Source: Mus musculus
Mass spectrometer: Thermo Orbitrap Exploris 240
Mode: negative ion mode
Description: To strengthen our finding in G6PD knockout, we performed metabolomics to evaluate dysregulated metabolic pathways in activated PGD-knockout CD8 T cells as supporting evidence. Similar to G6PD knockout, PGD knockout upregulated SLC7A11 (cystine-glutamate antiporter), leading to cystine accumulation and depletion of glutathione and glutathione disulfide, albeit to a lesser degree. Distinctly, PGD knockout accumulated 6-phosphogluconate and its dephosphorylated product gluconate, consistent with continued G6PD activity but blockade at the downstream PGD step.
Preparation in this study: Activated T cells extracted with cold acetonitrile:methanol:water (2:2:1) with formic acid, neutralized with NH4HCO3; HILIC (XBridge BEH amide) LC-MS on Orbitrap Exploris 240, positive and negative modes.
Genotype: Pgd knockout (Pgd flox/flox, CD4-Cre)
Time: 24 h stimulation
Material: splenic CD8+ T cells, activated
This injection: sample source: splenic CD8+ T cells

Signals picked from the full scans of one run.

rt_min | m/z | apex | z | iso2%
2.87 | 870.588 | 2.1e5 | 1 | -
2.87 | 818.556 | 1.8e5 | 1 | -
2.87 | 866.556 | 1.4e5 | 1 | -
2.87 | 840.577 | 1.0e5 | 1 | -
2.87 | 856.572 | 7.8e4 | - | -
2.87 | 155.874 | 6.8e4 | - | -
2.87 | 894.588 | 6.4e4 | 1 | -
2.87 | 866.592 | 5.8e4 | - | -
2.87 | 892.572 | 5.8e4 | - | -
2.87 | 806.556 | 4.6e4 | - | -
2.87 | 814.524 | 3.9e4 | - | -
2.87 | 764.563 | 3.8e4 | - | -
2.88 | 312.731 | 4.1e4 | - | -
2.88 | 816.576 | 4.0e4 | 1 | -
2.90 | 100.986 | 1.1e5 | - | -
2.90 | 218.828 | 5.3e4 | - | -
2.90 | 303.766 | 3.9e4 | - | -
2.90 | 896.603 | 3.7e4 | - | -
2.91 | 216.830 | 3.6e5 | - | -
2.91 | 766.542 | 2.5e5 | - | -
2.91 | 738.509 | 1.9e5 | - | -
2.93 | 226.801 | 3.8e4 | - | -
2.95 | 868.607 | 3.8e4 | - | -
2.96 | 846.588 | 7.6e4 | 1 | -
2.96 | 224.804 | 5.8e4 | - | -
2.96 | 872.596 | 4.8e4 | - | -
2.98 | 98.967 | 5.1e5 | - | -
2.98 | 127.897 | 3.5e5 | - | -
2.98 | 820.572 | 2.1e5 | 1 | -
2.98 | 372.112 | 3.8e4 | - | -
2.99 | 136.863 | 8.9e4 | - | -
3.01 | 91.022 | 3.3e5 | - | -
3.01 | 794.553 | 6.9e4 | - | -
3.01 | 307.127 | 5.9e4 | - | -
3.03 | 134.895 | 7.8e5 | - | -
3.03 | 136.892 | 2.3e5 | - | -
3.03 | 589.161 | 4.9e4 | - | -
3.03 | 132.900 | 3.8e4 | - | -
3.04 | 279.081 | 3.2e5 | - | -
3.04 | 108.996 | 2.1e5 | - | -
3.04 | 615.232 | 5.9e4 | 1 | -
3.06 | 530.302 | 9.3e4 | 1 | 34
3.06 | 562.142 | 9.3e4 | 1 | 36
3.06 | 816.533 | 7.4e4 | 1 | -
3.06 | 558.334 | 6.4e4 | - | -
3.06 | 795.556 | 4.0e4 | - | -
3.06 | 347.080 | 3.8e4 | - | -
3.07 | 342.095 | 6.3e5 | 2 | -
3.07 | 685.201 | 5.6e5 | 1 | 6
3.07 | 227.692 | 1.3e5 | - | -
3.07 | 365.069 | 8.6e4 | 1 | 41
3.07 | 763.562 | 6.6e4 | - | -
3.07 | 176.039 | 3.8e4 | - | -
3.07 | 181.051 | 3.7e4 | - | -
3.09 | 315.058 | 8.0e4 | - | -
3.09 | 278.995 | 4.1e4 | - | -
3.09 | 379.096 | 4.0e4 | - | -
3.10 | 342.075 | 9.0e4 | - | -
3.10 | 388.041 | 6.4e4 | - | -
3.10 | 818.592 | 5.1e4 | - | -
3.12 | 75.011 | 1.0e5 | - | -
3.12 | 71.012 | 4.2e4 | - | -
3.14 | 351.101 | 2.2e5 | 1 | 7
3.15 | 221.801 | 3.6e5 | - | -
3.17 | 223.798 | 5.4e5 | - | -
3.17 | 146.966 | 2.9e5 | - | -
3.19 | 89.024 | 8.5e5 | - | -
3.19 | 119.947 | 1.2e5 | - | -
3.19 | 99.007 | 4.9e4 | - | -
3.19 | 119.035 | 4.4e4 | - | -
3.20 | 80.917 | 7.6e5 | - | -
3.22 | 78.919 | 7.6e5 | - | -
3.22 | 129.056 | 5.2e5 | - | -
3.22 | 169.834 | 4.7e5 | - | -
3.24 | 76.959 | 3.9e4 | - | -
3.27 | 169.834 | 5.5e5 | - | -
3.27 | 822.579 | 4.1e4 | - | -
3.29 | 134.865 | 6.4e5 | - | -
3.29 | 227.694 | 7.2e4 | - | -
3.29 | 197.808 | 5.2e4 | - | -
3.29 | 195.811 | 3.8e4 | - | -
3.31 | 353.042 | 7.2e4 | - | -
3.33 | 86.000 | 4.5e4 | - | -
3.35 | 163.896 | 4.5e4 | - | -
3.35 | 165.894 | 4.2e4 | - | -
3.35 | 375.029 | 4.2e4 | - | -
3.35 | 121.041 | 3.7e4 | - | -
3.36 | 134.866 | 7.7e5 | - | -
3.36 | 129.056 | 7.7e5 | - | -
3.36 | 132.868 | 7.4e5 | - | -
3.36 | 178.815 | 6.4e5 | - | -
3.36 | 227.202 | 4.5e5 | - | -
3.36 | 116.929 | 9.0e4 | - | -
3.38 | 257.240 | 4.3e4 | - | -
3.40 | 81.046 | 4.1e5 | - | -
3.40 | 176.817 | 4.0e5 | - | -
3.40 | 241.073 | 4.6e4 | - | -
3.42 | 389.035 | 4.6e5 | 1 | 4
3.42 | 387.037 | 4.4e5 | - | -
3.42 | 140.919 | 2.8e5 | - | -
